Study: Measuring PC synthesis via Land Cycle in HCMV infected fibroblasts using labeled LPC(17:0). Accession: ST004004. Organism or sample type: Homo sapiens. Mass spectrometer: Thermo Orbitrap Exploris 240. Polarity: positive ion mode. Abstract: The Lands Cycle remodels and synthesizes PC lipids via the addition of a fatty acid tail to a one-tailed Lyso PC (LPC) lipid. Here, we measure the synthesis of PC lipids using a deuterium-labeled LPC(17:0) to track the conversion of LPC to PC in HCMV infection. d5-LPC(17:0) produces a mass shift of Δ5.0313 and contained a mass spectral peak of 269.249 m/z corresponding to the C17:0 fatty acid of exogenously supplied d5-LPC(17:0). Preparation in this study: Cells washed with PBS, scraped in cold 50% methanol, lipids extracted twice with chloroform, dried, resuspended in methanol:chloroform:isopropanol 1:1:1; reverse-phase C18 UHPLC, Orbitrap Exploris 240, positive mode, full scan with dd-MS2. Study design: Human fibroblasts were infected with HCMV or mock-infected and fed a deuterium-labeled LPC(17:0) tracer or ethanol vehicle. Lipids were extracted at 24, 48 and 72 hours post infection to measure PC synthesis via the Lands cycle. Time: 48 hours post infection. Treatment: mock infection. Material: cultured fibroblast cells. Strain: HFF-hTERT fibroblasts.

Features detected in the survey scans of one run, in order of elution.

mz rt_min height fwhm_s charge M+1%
303.232 5.36 7.4e4 6 - -
637.427 5.36 6.1e4 9 - -
466.329 5.37 9.9e4 7 - -
383.313 5.37 8.1e4 6 - -
659.482 5.38 9.5e4 4 2 73
636.424 5.39 1.6e5 11 - -
378.309 5.39 1.4e5 6 1 21
538.387 5.39 1.1e5 8 1 37
466.410 5.39 5.9e4 6 - -
410.472 5.39 5.4e4 7 - -
543.418 5.40 1.6e5 8 1 38
637.468 5.40 1.3e5 5 2 66
429.089 5.40 1.1e5 13 - -
380.352 5.40 5.4e4 14 - -
356.327 5.41 1.3e5 7 1 26
663.442 5.41 8.5e4 11 - -
722.497 5.42 2.2e5 7 1 42
367.282 5.42 2.2e5 6 1 20
327.289 5.42 1.2e5 7 1 27
615.456 5.42 1.2e5 5 2 79
345.300 5.42 9.9e4 6 1 21
351.287 5.42 9.1e4 6 1 26
325.211 5.42 6.4e4 6 - -
457.448 5.42 6.4e4 6 - -
699.497 5.42 5.9e4 6 1 45
369.348 5.44 3.0e5 6 1 22
523.360 5.44 5.4e4 8 - -
662.439 5.45 2.4e5 11 - -
419.236 5.45 1.6e5 6 1 37
593.442 5.45 1.4e5 5 2 70
439.340 5.45 1.2e5 6 1 37
520.361 5.45 6.7e4 10 1 47
400.379 5.45 6.3e4 6 - -
571.429 5.46 1.4e5 5 2 44
372.347 5.46 9.0e4 7 - -
452.410 5.46 7.1e4 8 - -
298.310 5.48 1.1e5 6 1 21
450.379 5.48 9.0e4 6 1 32
534.473 5.48 5.9e4 4 - -
635.489 5.48 5.5e4 6 2 67
